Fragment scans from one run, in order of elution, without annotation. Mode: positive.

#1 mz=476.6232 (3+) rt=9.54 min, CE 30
102.0675 31
124.0805 20
131.0702 6
133.0858 100
134.0892 6
146.0936 10
155.0990 19
164.1045 7
168.1070 5
177.1120 52
199.1252 18
221.1385 19
243.1524 5
283.1754 6

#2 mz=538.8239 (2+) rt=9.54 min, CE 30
80.0546 8
87.0442 17
89.0597 100
102.0675 8
117.0545 17
133.0858 69
177.1120 25
199.1251 10
205.1073 8
221.1384 17
229.6512 7
243.1515 6
243.6494 6
510.3217 9

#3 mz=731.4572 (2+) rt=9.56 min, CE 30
102.0675 11
117.0910 8
124.0806 9
131.0703 7
133.0859 100
175.0970 7
177.1121 36
221.1385 17
229.6515 8
251.6640 10
273.6775 6
722.9451 34
723.4472 21
731.4591 64

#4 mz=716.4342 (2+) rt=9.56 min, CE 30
102.0675 8
103.0389 69
131.0702 15
133.0859 86
147.0651 16
177.1121 28
191.0914 10
221.1383 10
229.6517 13
251.6646 13
698.9161 36
699.4182 19
707.9202 13
716.4356 100

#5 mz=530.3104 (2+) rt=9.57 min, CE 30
80.0548 19
87.0442 37
89.0598 100
97.4229 8
102.0678 15
117.0546 23
117.0913 6
124.0805 9
133.0859 74
155.0993 13
177.1122 39
199.1256 15
221.1382 15
243.1520 7

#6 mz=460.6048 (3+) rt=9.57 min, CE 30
102.0676 26
103.0392 27
109.0571 27
124.0808 15
129.0545 35
131.0702 31
133.0858 100
146.0935 10
153.0836 22
155.0988 14
175.0969 24
177.1121 48
199.1255 14
221.1383 17

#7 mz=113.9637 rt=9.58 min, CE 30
67.8707 100
84.3545 12
95.9555 10
97.4215 16
97.4272 34

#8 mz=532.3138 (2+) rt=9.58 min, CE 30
87.0441 69
89.0597 100
97.4245 8
103.0390 44
117.0546 38
131.0706 9
133.0858 59
147.0650 7
161.0809 8
177.1119 21
221.1387 9
509.8031 9
514.2822 8
532.3152 14

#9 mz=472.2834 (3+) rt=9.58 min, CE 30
102.0674 20
103.0389 52
124.0806 17
129.0545 8
131.0701 12
133.0858 100
146.0936 9
155.0991 11
175.0965 8
177.1121 51
199.1251 23
221.1385 26
243.1513 13
265.1643 9

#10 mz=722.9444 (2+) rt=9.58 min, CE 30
102.0675 11
117.0909 8
131.0704 9
133.0859 100
155.0989 6
175.0967 6
177.1122 42
199.1253 10
207.6387 9
221.1385 24
229.6519 14
243.1515 11
251.6649 11
265.1646 6

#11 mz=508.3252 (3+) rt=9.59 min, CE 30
124.0807 14
133.0859 100
155.0991 13
177.1122 53
199.1254 19
221.1385 28
229.6517 14
243.1515 15
251.6647 9
265.1645 8
273.6779 8
496.9751 14
497.3106 10
502.9828 8

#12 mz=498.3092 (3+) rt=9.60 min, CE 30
103.0389 47
109.0571 9
124.0806 11
131.0701 12
133.0859 100
147.0651 11
155.0989 8
177.1121 45
199.1244 11
221.1385 20
243.1514 12
480.9540 17
481.2904 14
486.9644 8

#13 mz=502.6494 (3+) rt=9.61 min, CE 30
124.0807 13
133.0859 100
155.0990 12
158.1177 18
177.1121 51
199.1253 18
221.1386 31
229.6521 8
243.1516 14
251.6650 10
265.1643 9
595.4152 8
674.4616 7
674.9606 8

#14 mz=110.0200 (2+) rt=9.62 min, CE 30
62.7993 13
67.9409 100
68.8152 12
77.4345 12
87.4027 13
87.9186 12
90.8149 12
97.4257 46
113.4574 12
133.0586 15
142.3527 15
167.3432 12
170.3395 13
199.7092 13

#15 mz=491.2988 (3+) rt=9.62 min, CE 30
102.0675 30
117.0907 5
124.0806 20
131.0703 8
133.0858 100
146.0936 10
155.0989 21
164.1044 7
168.1067 6
177.1120 55
199.1251 24
221.1384 26
243.1515 7
283.1750 7

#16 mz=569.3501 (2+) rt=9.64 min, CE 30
80.0548 7
87.0441 20
89.0597 100
117.0545 14
133.0858 60
177.1120 25
205.1074 10
221.1385 11
229.6521 7
251.6643 7
373.1866 9
546.8400 14
560.8389 14
569.3519 20

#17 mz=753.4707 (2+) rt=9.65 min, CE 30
117.0908 7
131.0701 8
133.0858 100
177.1120 37
207.6387 8
221.1384 17
229.6518 12
243.1512 8
251.6644 12
273.6778 10
744.9578 42
745.4595 26
745.9611 8
753.4714 86

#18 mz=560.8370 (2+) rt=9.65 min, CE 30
80.0546 8
87.0441 21
89.0597 100
97.4241 5
102.0676 8
117.0546 19
117.0909 6
131.0700 6
133.0858 66
177.1121 25
199.1250 8
205.1065 7
221.1382 16
229.6515 7

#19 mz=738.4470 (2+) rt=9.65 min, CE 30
102.0675 12
103.0389 81
117.0911 10
131.0702 14
133.0858 93
147.0650 16
177.1121 35
221.1389 14
251.6647 11
720.9304 19
721.4296 17
729.9356 23
730.4415 13
738.4490 100

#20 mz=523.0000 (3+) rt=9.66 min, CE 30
124.0806 12
131.0704 9
133.0858 100
155.0988 12
177.1120 48
199.1250 20
221.1386 29
229.6518 13
243.1515 16
251.6646 9
265.1645 9
511.6502 17
511.9858 11
517.6609 8

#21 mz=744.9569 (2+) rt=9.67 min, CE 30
117.0910 10
124.0805 8
131.0700 9
133.0858 100
175.0967 6
177.1121 40
199.1251 8
207.6388 9
221.1385 23
229.6519 13
243.1512 12
251.6648 10
265.1649 6
273.6770 7

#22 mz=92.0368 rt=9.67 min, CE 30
51.9825 23
52.0189 72
59.9283 26
89.0019 100

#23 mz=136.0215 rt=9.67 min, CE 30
62.4822 13
67.8415 100
67.8454 28
67.9904 14
92.0761 13
97.4252 63
123.2038 16
129.2553 13
136.0213 54

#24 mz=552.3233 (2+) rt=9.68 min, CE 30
80.0547 20
87.0441 40
89.0597 100
97.4221 7
102.0674 16
103.0388 6
117.0545 35
131.0702 7
133.0858 69
155.0988 9
177.1122 35
199.1250 14
221.1389 22
243.1510 7

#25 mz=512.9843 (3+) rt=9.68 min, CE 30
124.0808 11
131.0703 11
133.0858 100
134.0892 8
147.0650 11
175.0967 9
177.1121 48
199.1254 14
221.1385 27
229.6520 9
495.6301 14
495.9640 11
501.3061 10
501.6402 11

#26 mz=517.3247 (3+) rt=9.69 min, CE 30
117.0910 6
124.0806 14
131.0703 8
133.0858 100
146.0939 6
155.0990 10
177.1121 47
199.1254 19
221.1385 33
229.6514 8
243.1514 10
251.6645 8
265.1650 8
283.1747 7

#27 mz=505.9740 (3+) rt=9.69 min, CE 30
117.0909 5
124.0807 17
131.0703 7
133.0859 100
134.0893 5
146.0938 11
155.0990 20
164.1042 7
168.1067 5
177.1121 58
199.1253 25
221.1386 23
243.1519 5
283.1755 7

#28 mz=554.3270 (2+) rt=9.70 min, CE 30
80.0546 9
87.0442 61
89.0598 100
97.4225 10
103.0390 55
117.0545 65
124.0808 9
131.0702 12
133.0860 60
177.1120 27
221.1384 8
531.8143 9
545.8134 11
554.3284 36

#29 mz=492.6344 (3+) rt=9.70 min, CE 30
102.0675 20
103.0389 61
124.0806 14
131.0704 11
133.0858 100
146.0937 8
147.0648 8
155.0991 9
175.0962 7
177.1120 49
199.1251 21
221.1385 26
229.6514 9
243.1519 11

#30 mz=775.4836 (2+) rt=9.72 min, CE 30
117.0910 8
124.0806 8
131.0703 9
133.0859 100
177.1121 36
221.1385 14
229.6522 10
243.1519 6
251.6638 7
273.6777 6
766.9716 33
767.4734 23
767.9764 8
775.4852 65

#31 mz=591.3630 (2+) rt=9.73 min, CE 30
87.0441 17
89.0598 72
117.0545 11
133.0859 51
177.1121 19
205.1068 7
221.1388 11
229.6519 6
251.6649 5
343.1654 100
344.1694 11
466.2342 7
568.8536 8
582.8516 11

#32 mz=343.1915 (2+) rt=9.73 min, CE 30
88.0234 13
89.0598 56
110.0363 100
133.0859 19
193.0496 33
195.1232 27
229.1073 70
229.6094 15
237.0753 33
281.1024 46
325.1282 40
326.1660 12
369.1545 20
457.2071 17

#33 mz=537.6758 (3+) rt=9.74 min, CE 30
124.0807 12
133.0859 100
155.0992 12
177.1122 47
199.1254 16
221.1386 31
229.6520 12
243.1515 11
251.6649 11
265.1647 9
526.3269 11
526.6603 10
532.0010 12
532.3351 9

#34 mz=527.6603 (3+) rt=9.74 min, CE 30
124.0807 10
129.0545 8
131.0700 14
133.0858 100
147.0654 12
155.0990 10
177.1121 43
199.1255 15
221.1384 22
229.6524 8
243.1520 10
251.6634 8
510.3091 11
516.3171 8

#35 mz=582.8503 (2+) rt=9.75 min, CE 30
87.0441 21
89.0597 100
102.0675 6
117.0545 19
117.0909 6
131.0703 4
133.0858 68
161.0813 5
177.1120 25
199.1249 4
205.1071 8
221.1385 13
229.6523 5
243.1517 6

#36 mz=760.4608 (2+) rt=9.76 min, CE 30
117.0908 9
131.0702 14
133.0858 92
147.0649 10
175.0968 8
177.1121 35
184.0728 7
221.1385 13
251.6646 8
258.6538 7
751.9478 38
752.4476 24
752.9509 7
760.4614 100

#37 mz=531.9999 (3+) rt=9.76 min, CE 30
124.0805 9
131.0702 8
133.0858 100
134.0893 7
155.0990 10
177.1120 48
199.1251 17
207.6382 8
221.1384 27
229.6517 11
243.1514 18
251.6645 8
265.1646 8
283.1754 6

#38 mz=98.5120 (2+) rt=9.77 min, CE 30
55.0548 19
56.9430 13
57.9354 16
67.8800 55
70.0655 12
72.9375 19
79.0546 37
81.0702 100
87.0040 23
90.9474 13
97.0093 16
113.9636 20
115.9637 10
131.9740 16

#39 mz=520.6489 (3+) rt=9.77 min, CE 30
117.0907 5
124.0806 21
131.0700 6
133.0859 100
134.0891 6
146.0938 10
155.0990 17
164.1044 8
168.1065 6
177.1121 56
199.1251 25
221.1386 26
243.1513 6
283.1751 6

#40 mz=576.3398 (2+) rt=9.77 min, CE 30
87.0442 53
89.0597 100
102.0677 7
103.0389 43
117.0545 34
117.0911 7
131.0704 11
133.0859 58
177.1121 24
221.1392 8
237.0760 8
553.8275 11
567.8231 12
576.3408 35

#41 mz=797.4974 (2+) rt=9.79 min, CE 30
117.0910 8
124.0807 9
131.0704 8
133.0859 100
177.1121 42
199.1255 9
207.6388 8
221.1386 16
229.6521 9
251.6650 11
273.6775 9
788.9847 42
789.4856 25
797.4982 80

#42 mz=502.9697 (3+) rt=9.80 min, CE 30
116.0706 21
116.1070 25
117.0910 25
131.0704 18
133.0859 100
158.1177 68
177.1122 41
199.1251 15
221.1384 19
595.4147 24
595.9151 17
674.4634 26
674.9631 25
1189.8199 15

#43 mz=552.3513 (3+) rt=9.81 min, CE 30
124.0806 13
133.0859 100
146.0938 8
155.0989 11
177.1122 49
199.1254 18
221.1386 32
229.6519 12
243.1518 14
251.6650 13
541.0014 10
541.3357 9
546.6775 12
547.0118 12

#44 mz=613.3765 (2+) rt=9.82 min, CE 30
87.0441 22
89.0597 100
102.0675 7
117.0546 17
133.0858 70
177.1121 25
205.1069 10
221.1385 13
229.6517 8
251.6644 7
590.8679 14
591.3691 7
604.8640 16
613.3784 38

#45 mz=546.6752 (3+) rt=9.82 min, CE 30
124.0806 11
131.0702 7
133.0858 100
155.0988 11
177.1120 49
199.1251 17
207.6388 7
221.1385 33
229.6520 11
243.1516 17
251.6644 10
265.1649 11
273.6770 7
797.4937 7

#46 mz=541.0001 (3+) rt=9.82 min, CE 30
117.0908 6
124.0806 15
131.0702 9
133.0858 100
146.0937 9
155.0990 16
177.1121 56
199.1252 25
207.6383 6
221.1386 38
229.6518 8
243.1518 15
265.1647 10
283.1752 7

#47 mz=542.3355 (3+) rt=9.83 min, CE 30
124.0807 11
129.0543 11
131.0701 14
133.0859 100
147.0653 12
177.1121 49
199.1251 15
221.1384 23
229.6517 11
251.6643 9
524.9818 10
525.3143 11
530.6571 16
530.9898 15

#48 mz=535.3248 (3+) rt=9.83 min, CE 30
124.0806 22
131.0699 9
133.0858 100
146.0938 11
155.0990 20
164.1043 6
168.1068 7
175.0969 6
177.1121 64
177.6134 7
199.1252 28
221.1385 28
243.1514 10
265.1635 7

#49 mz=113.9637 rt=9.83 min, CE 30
52.4118 14
62.7069 15
77.6068 19
89.6710 15
96.3921 15
97.4237 100

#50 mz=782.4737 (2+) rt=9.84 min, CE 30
117.0910 11
131.0703 17
133.0859 95
147.0650 8
177.1121 37
221.1387 12
235.1179 7
236.6411 6
237.0756 7
243.1510 7
251.6641 9
773.9625 35
774.4617 24
782.4751 100

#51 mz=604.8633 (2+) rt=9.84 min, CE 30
87.0441 27
89.0598 100
117.0546 25
117.0910 9
131.0706 7
133.0859 75
161.0811 5
177.1122 32
199.1256 8
205.1073 11
221.1383 16
229.6515 7
243.1521 5
243.6496 6

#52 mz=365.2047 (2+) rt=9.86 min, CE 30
67.8932 14
89.0597 43
110.0362 100
133.0859 15
193.0495 18
195.1227 14
237.0761 16
251.1200 60
251.6220 14
273.1330 14
281.1021 30
325.1278 29
348.1779 18
369.1540 18

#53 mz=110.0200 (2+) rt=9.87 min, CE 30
68.1861 100
75.7985 18
97.4214 36
97.4276 30

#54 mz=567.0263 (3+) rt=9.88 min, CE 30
124.0807 12
133.0858 100
155.0991 9
177.1121 49
199.1253 18
207.6387 7
221.1386 27
229.6520 12
243.1517 13
251.6645 12
273.6778 7
555.6783 7
561.3525 13
561.6871 10

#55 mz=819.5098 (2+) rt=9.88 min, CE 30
117.0910 9
124.0807 6
131.0701 9
133.0858 100
175.0968 6
177.1121 38
221.1387 13
229.6516 10
251.6646 10
273.6778 8
810.9984 36
811.4982 31
811.9993 10
819.5110 89

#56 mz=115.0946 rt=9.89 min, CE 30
52.1379 13
68.0840 100
76.4797 14
91.0918 14
97.4251 48
109.9160 14

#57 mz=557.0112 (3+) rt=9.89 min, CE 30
124.0807 15
129.0547 11
131.0704 14
133.0860 100
147.0654 12
177.1122 50
199.1252 18
221.1387 22
229.6523 9
243.1514 10
251.6651 10
539.6578 13
545.3330 15
545.6660 14

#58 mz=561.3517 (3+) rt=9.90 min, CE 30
117.0909 6
124.0807 13
131.0703 7
133.0859 100
146.0938 6
155.0990 11
177.1122 53
199.1252 19
207.6389 8
221.1387 34
229.6520 13
243.1516 14
251.6648 9
265.1647 10

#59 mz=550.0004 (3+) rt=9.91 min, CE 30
117.0909 6
124.0807 22
131.0702 7
133.0860 100
134.0893 5
146.0937 10
155.0992 23
164.1045 9
168.1073 6
177.1122 59
199.1254 27
221.1386 29
243.1516 9
283.1753 6

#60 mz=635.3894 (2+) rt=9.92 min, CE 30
89.0598 100
102.0675 7
117.0546 15
117.0911 8
133.0859 76
177.1122 29
205.1075 12
221.1386 14
229.6518 7
251.6649 7
612.8806 11
626.8788 18
627.3809 7
635.3909 47

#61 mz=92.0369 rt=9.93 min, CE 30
52.0188 100
82.0167 23
89.0020 79

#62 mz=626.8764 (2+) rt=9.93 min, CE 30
87.0442 22
89.0597 100
102.0675 9
117.0545 29
117.0908 8
131.0701 7
133.0858 77
177.1121 31
199.1252 12
205.1078 8
221.1384 18
229.1558 16
229.6527 10
243.6494 9

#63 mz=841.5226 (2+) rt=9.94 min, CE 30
117.0909 8
131.0703 8
133.0858 98
175.0963 7
177.1121 38
207.6389 7
221.1384 17
229.6519 9
251.6645 10
273.6776 10
833.0115 36
833.5121 38
834.0115 10
841.5242 100

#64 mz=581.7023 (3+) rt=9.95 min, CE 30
124.0806 12
133.0858 100
155.0991 11
177.1121 49
199.1252 15
221.1386 26
229.6517 13
243.1518 13
251.6649 11
273.6782 9
570.6869 11
576.0272 17
576.3621 16
576.6960 8

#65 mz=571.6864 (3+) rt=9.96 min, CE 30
124.0806 10
129.0545 13
131.0703 16
133.0859 100
147.0653 14
175.0966 13
177.1122 47
199.1250 11
221.1387 18
243.1517 10
251.6649 11
554.3323 10
560.0082 15
560.3416 15

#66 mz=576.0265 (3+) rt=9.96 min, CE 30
124.0806 12
131.0702 7
133.0858 100
146.0939 5
155.0990 11
177.1121 52
199.1251 16
207.6388 9
221.1385 27
229.6517 12
243.1516 15
251.6649 11
265.1648 10
273.6776 8

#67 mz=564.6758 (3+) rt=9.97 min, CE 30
117.0910 7
124.0807 18
131.0702 6
133.0859 100
146.0938 12
155.0992 20
164.1045 8
168.1068 7
177.1122 65
199.1253 29
199.6272 6
221.1387 31
243.1517 11
283.1751 7

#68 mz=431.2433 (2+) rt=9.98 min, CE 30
73.0289 4
87.0442 7
89.0598 43
110.0362 5
133.0860 23
149.0235 28
177.1122 9
193.0496 100
194.0529 8
237.0759 35
238.0798 4
591.3611 3
635.3853 5
652.4119 8

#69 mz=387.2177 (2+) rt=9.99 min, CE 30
88.0231 11
89.0597 36
110.0362 100
110.5379 10
133.0858 15
193.0494 17
237.0757 13
273.1331 42
281.1017 20
295.1463 10
325.1284 21
369.1544 19
370.1925 14
413.1796 9

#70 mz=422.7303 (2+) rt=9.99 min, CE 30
73.0289 23
80.0547 13
87.0442 14
89.0598 79
102.0675 11
110.0361 7
133.0859 49
149.0235 36
158.1175 8
177.1122 21
193.0496 100
194.0531 10
221.1383 7
237.0759 35

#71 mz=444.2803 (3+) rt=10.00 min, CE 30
102.0677 18
117.0547 24
117.0910 8
124.0807 13
133.0860 100
155.0989 12
177.1124 47
193.0497 15
199.1249 13
205.1075 8
221.1387 24
243.1516 7
423.5974 7
423.9299 9

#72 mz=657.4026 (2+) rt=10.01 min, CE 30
102.0676 9
117.0546 33
117.0910 12
133.0859 100
177.1122 38
205.1073 18
221.1390 19
229.6515 12
243.6491 10
251.6649 13
634.8938 19
648.8901 32
649.3942 16
657.4045 98

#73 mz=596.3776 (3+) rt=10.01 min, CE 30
124.0806 11
133.0859 100
155.0990 11
177.1122 53
199.1253 20
221.1385 29
229.6518 16
243.1515 11
251.6649 16
273.6776 12
585.0273 11
590.7028 24
591.0372 17
591.3701 11

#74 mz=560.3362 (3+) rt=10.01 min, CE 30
117.0910 8
124.0806 11
129.0544 8
131.0702 16
133.0859 100
146.0939 8
155.0992 12
175.0964 10
177.1121 48
199.1252 21
221.1385 32
229.6521 8
243.1514 14
265.1649 7

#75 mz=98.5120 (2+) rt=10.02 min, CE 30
55.0547 13
57.0341 6
57.9354 17
67.8461 48
70.0287 6
70.0656 8
72.9376 16
79.0546 24
81.0701 100
87.0043 23
88.0044 11
98.5122 7
113.9638 18
115.1636 6

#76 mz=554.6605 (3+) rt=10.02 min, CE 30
124.0807 20
129.0546 11
131.0703 13
133.0859 100
146.0939 10
155.0991 14
168.1066 7
175.0966 9
177.1121 54
199.1253 22
221.1385 24
243.1517 8
261.0372 6
283.1751 7

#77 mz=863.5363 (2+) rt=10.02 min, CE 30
131.0699 10
133.0859 100
134.0887 6
175.0969 8
177.1122 45
221.1394 13
243.1502 8
251.6655 8
283.1779 6
353.2180 7
855.0195 33
855.5240 36
856.0269 12
863.5391 89

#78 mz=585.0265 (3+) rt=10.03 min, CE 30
124.0806 13
131.0701 7
133.0859 100
146.0937 9
155.0990 12
175.0965 6
177.1122 54
199.1253 23
207.6388 6
221.1385 35
229.6519 7
243.1518 16
251.6651 6
265.1648 12

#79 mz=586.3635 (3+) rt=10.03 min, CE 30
124.0806 11
129.0545 12
131.0702 14
133.0858 100
147.0651 12
175.0965 10
177.1121 50
199.1253 14
221.1384 22
569.0070 10
574.6842 22
575.0173 17
575.3522 10
586.3620 10

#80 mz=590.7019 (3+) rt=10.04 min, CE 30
124.0806 10
131.0702 8
133.0858 100
155.0990 9
177.1121 50
199.1252 19
207.6386 8
221.1385 30
229.6520 12
243.1516 13
251.6646 11
265.1645 9
273.6777 7
343.1655 20

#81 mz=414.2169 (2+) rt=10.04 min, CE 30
67.8189 9
87.0442 10
89.0597 64
97.4248 5
110.0362 13
126.0217 6
133.0858 38
149.0234 35
151.0754 16
177.1124 12
193.0495 75
194.0531 6
237.0757 100
238.0792 12

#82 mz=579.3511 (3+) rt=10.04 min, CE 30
124.0806 19
131.0702 8
133.0858 100
146.0937 9
155.0991 20
164.1044 7
168.1068 6
175.0966 6
177.1121 59
199.1253 28
221.1385 32
243.1516 10
265.1645 6
283.1751 7

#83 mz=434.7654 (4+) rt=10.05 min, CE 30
124.0807 23
131.0702 4
133.0858 100
134.0891 7
146.0936 16
155.0990 17
164.1042 5
168.1068 6
177.1121 56
199.1253 16
221.1387 15
265.1656 4
283.1753 8
327.2022 4

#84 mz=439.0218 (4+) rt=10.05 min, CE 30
124.0806 21
131.0702 7
133.0858 100
146.0937 15
155.0991 18
168.1066 7
177.1121 60
199.1252 27
199.6270 6
221.1385 36
221.6395 6
243.1512 11
265.1649 7
283.1748 7

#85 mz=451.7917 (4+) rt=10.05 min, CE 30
131.0702 6
133.0858 100
134.0888 5
146.0937 8
155.0993 11
164.1041 6
168.1069 5
177.1121 45
199.1251 20
221.1387 25
229.6514 8
243.1514 12
251.6654 6
265.1642 9

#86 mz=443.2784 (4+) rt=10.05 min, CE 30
124.0805 19
131.0703 6
133.0859 100
146.0938 13
155.0990 14
177.1121 57
199.1252 28
221.1384 33
221.6393 6
229.6522 8
243.1517 14
265.1645 9
283.1749 7
354.2516 7

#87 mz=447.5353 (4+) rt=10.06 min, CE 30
124.0807 18
133.0859 100
134.0892 7
146.0939 11
155.0992 13
168.1071 6
177.1122 61
199.1253 25
221.1386 38
221.6402 7
229.6518 6
243.1515 15
265.1649 8
283.1754 7

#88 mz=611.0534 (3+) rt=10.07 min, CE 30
133.0859 100
146.0939 9
155.0991 13
177.1121 47
199.1253 15
221.1385 25
229.6518 12
243.1519 10
251.6648 9
265.1648 9
273.6776 8
605.3777 13
605.7125 13
606.0453 11

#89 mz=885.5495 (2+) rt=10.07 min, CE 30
124.0807 7
131.0702 11
133.0859 100
155.0991 6
175.0961 7
177.1122 39
221.1386 14
229.6520 7
251.6645 6
283.1752 6
877.0378 25
877.5372 28
878.0441 9
885.5513 90

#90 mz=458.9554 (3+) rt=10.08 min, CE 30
102.0675 19
117.0546 13
124.0807 10
133.0858 100
146.0937 8
155.0988 10
177.1121 48
199.1252 19
205.1069 8
221.1384 30
229.6519 8
243.1516 14
265.1641 7
438.6070 8

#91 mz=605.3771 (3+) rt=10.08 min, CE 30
131.0703 8
133.0858 100
155.0989 14
177.1121 55
199.1252 19
207.6384 10
221.1385 36
229.6519 15
243.1517 17
251.6642 11
265.1644 10
273.6780 12
283.1747 8
605.3813 6

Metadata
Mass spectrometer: Thermo Scientific Q Exactive Plus
Accession: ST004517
